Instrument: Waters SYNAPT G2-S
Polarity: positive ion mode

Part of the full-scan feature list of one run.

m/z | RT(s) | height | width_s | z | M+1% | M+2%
481.280 | 575 | 3.2e2 | 1 | - | - | -
446.267 | 576 | 3.2e2 | 2 | 1 | 37 | -
291.137 | 576 | 3.6e2 | 12 | - | - | -
538.284 | 577 | 8.1e2 | 1 | - | - | -
499.291 | 578 | 3.8e2 | 3 | - | - | -
560.261 | 579 | 4.7e2 | 2 | 1 | 42 | -
170.128 | 579 | 4.5e2 | 3 | - | - | -
538.281 | 580 | 5.6e2 | 7 | - | - | -
534.328 | 582 | 6.4e2 | 5 | - | - | -
446.267 | 582 | 3.2e2 | 4 | 1 | 44 | -
111.091 | 586 | 4.0e2 | 2 | - | - | -
158.996 | 586 | 6.0e2 | 14 | - | - | -
374.317 | 587 | 7.4e2 | 1 | - | - | -
140.002 | 587 | 5.4e2 | 4 | - | - | -
158.012 | 588 | 3.8e2 | 2 | - | - | -
170.129 | 589 | 3.8e2 | 2 | - | - | -
170.128 | 590 | 3.5e2 | 11 | - | - | -
158.012 | 591 | 4.1e2 | 2 | - | - | -
498.290 | 591 | 3.8e2 | 2 | - | - | -
498.288 | 595 | 3.7e2 | 1 | - | - | -
111.092 | 596 | 3.9e2 | 10 | - | - | -
516.299 | 606 | 3.2e2 | 3 | 1 | 39 | -
140.001 | 611 | 5.0e2 | 3 | - | - | -
158.013 | 611 | 3.6e2 | 4 | - | - | -
140.002 | 613 | 5.7e2 | 1 | - | - | -
491.276 | 617 | 5.3e2 | 6 | - | - | -
140.002 | 619 | 5.0e2 | 4 | - | - | -
291.137 | 621 | 3.9e2 | 1 | - | - | -
111.092 | 622 | 4.3e2 | 2 | - | - | -
170.129 | 625 | 3.6e2 | 4 | - | - | -
291.137 | 627 | 4.3e2 | 3 | - | - | -
129.102 | 627 | 3.3e2 | 1 | - | - | -
446.267 | 629 | 3.6e2 | 2 | - | - | -
374.321 | 632 | 5.1e2 | 1 | - | - | -
447.251 | 632 | 5.6e2 | 10 | - | - | -
111.092 | 635 | 3.5e2 | 5 | - | - | -
291.138 | 639 | 4.1e2 | 1 | - | - | -
111.092 | 642 | 4.0e2 | 2 | - | - | -
167.154 | 642 | 3.6e2 | 5 | - | - | -
111.092 | 645 | 3.8e2 | 4 | - | - | -
